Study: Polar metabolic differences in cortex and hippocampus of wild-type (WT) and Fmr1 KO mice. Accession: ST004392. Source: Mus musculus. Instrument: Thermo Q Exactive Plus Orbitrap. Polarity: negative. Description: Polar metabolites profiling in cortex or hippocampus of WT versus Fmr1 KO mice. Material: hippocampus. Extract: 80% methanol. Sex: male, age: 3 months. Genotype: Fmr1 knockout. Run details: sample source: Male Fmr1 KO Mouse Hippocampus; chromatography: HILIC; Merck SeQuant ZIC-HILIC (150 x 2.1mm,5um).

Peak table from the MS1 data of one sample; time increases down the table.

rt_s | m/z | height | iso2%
939 | 152.046 | 3.7e4 | -
939 | 138.066 | 3.6e4 | -
939 | 228.089 | 3.6e4 | -
939 | 138.030 | 3.4e4 | -
939 | 225.089 | 3.4e4 | -
939 | 127.050 | 3.3e4 | -
940 | 112.050 | 2.4e5 | -
943 | 176.894 | 3.3e4 | -
944 | 121.028 | 3.0e5 | -
944 | 78.958 | 1.9e5 | -
944 | 96.976 | 9.2e4 | -
944 | 125.899 | 4.0e4 | -
946 | 123.044 | 1.7e5 | -
947 | 107.036 | 1.5e5 | -
949 | 121.040 | 1.5e5 | -
949 | 131.035 | 5.8e4 | -
949 | 173.046 | 3.5e4 | -
952 | 109.039 | 1.9e5 | -
952 | 145.051 | 1.1e5 | -
952 | 91.029 | 1.0e5 | -
952 | 125.899 | 3.5e4 | -
952 | 93.008 | 3.5e4 | -
952 | 172.062 | 3.5e4 | -
955 | 129.091 | 2.3e5 | -
955 | 131.035 | 7.6e4 | -
958 | 96.968 | 1.8e5 | -
959 | 143.107 | 3.1e5 | -
959 | 94.992 | 2.5e5 | -
959 | 162.960 | 1.2e5 | -
961 | 132.056 | 2.2e5 | -
961 | 198.078 | 4.3e4 | -
961 | 117.091 | 3.2e4 | -
962 | 131.035 | 8.9e4 | -
962 | 190.073 | 3.2e4 | -
965 | 117.928 | 1.8e5 | -
968 | 146.035 | 4.1e4 | -
968 | 99.019 | 3.7e4 | -
969 | 96.968 | 1.8e5 | -
971 | 94.992 | 3.0e5 | -
971 | 121.028 | 2.8e5 | -
